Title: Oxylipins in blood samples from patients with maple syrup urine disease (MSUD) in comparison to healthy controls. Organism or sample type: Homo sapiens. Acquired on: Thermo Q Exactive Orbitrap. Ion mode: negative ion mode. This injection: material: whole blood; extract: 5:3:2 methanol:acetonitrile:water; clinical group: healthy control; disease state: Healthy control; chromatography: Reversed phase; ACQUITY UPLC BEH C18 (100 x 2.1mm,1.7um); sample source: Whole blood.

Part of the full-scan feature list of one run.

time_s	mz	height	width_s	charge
115	144.922	9.5e4	63	-
115	154.989	5.7e4	63	-
116	160.935	3.2e5	16	-
116	118.931	9.5e4	110	-
116	236.878	5.8e4	21	-
116	167.978	5.7e4	5	-
116	315.135	9.7e4	5	-
116	215.001	8.9e4	7	-
116	457.091	8.6e4	5	-
116	139.907	8.5e4	71	-
116	443.078	7.8e4	5	-
116	389.136	6.9e4	4	-
116	116.923	6.3e4	57	-
116	633.128	4.7e4	7	-
116	175.024	1.3e5	9	-
116	261.136	1.1e5	59	-
116	181.053	6.3e4	4	-
116	338.067	5.2e4	9	-
117	116.938	7.7e4	79	-
117	434.197	2.7e5	10	1
117	270.078	1.4e5	4	-
117	131.035	1.2e5	3	-
117	538.185	9.2e4	10	-
117	180.113	4.7e4	2	-
117	534.213	3.3e5	7	-
117	207.051	2.1e5	44	-
117	517.206	1.9e5	10	-
117	175.097	1.9e5	8	-
117	476.171	1.3e5	6	-
117	504.203	1.3e5	7	-
117	546.213	7.5e4	16	-
118	177.040	9.7e4	108	-
118	195.113	4.9e4	8	-
118	102.932	4.8e4	3	-
118	317.115	2.1e5	7	-
118	465.138	1.9e5	6	-
118	159.938	7.2e4	15	-
118	160.961	5.5e4	91	-
118	236.948	4.8e4	26	-
118	559.903	4.5e4	13	-
